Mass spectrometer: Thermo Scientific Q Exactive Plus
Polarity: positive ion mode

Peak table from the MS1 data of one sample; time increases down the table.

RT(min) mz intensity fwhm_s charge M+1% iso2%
0.64 146.1650 1.5e7 5 1 7 -
0.65 90.5257 3.2e7 3 - - -
0.65 84.9597 2.6e7 3 1 1 1
0.65 99.5310 1.6e7 4 - - -
0.67 90.5257 3.7e7 4 - - -
0.67 110.0085 3.0e7 4 1 3 14
0.67 84.9597 2.9e7 4 1 1 1
0.67 125.9860 2.8e7 4 1 3 -
0.67 128.0190 2.8e7 4 1 3 14
0.67 151.0351 2.7e7 4 1 4 15
0.67 82.0139 2.4e7 3 1 2 16
0.67 94.0449 1.4e7 4 1 2 -
0.67 91.5422 1.0e7 4 - - -
0.67 143.9966 9.1e6 4 1 3 -
0.67 100.0242 8.3e6 4 1 2 18
0.67 167.0126 7.7e6 5 1 4 -
0.67 86.0965 6.7e6 4 1 5 -
0.67 81.5207 6.6e6 4 - - -
0.67 83.5359 6.1e6 4 - - -
0.67 123.0401 5.2e6 4 1 5 14
0.68 82.5372 2.4e7 4 1 2 -
0.69 82.0139 1.8e7 4 1 3 22
0.69 129.5759 9.1e6 3 - - -
0.69 188.1755 8.0e6 6 1 9 -
0.69 204.1341 6.7e6 4 1 8 -
0.69 276.1551 4.6e6 3 1 11 -
0.70 147.1125 3.2e8 3 1 6 -
0.70 130.0860 1.4e8 3 - - -
0.70 110.0711 1.5e7 4 1 4 6
0.70 129.1021 6.4e6 4 1 7 -
0.70 262.1395 6.2e6 4 1 11 -
0.72 175.1187 1.6e8 4 1 6 -
0.72 156.0766 8.8e7 3 1 6 1
0.72 169.0946 1.7e7 3 1 6 1
0.73 197.1007 1.1e7 4 1 7 -
0.73 189.1596 8.8e6 5 1 9 -
0.73 207.0505 8.4e6 4 - - -
0.73 178.0586 8.0e6 3 - - -
0.73 191.0764 7.1e6 3 - - -
0.73 196.8681 6.1e6 2 - - -
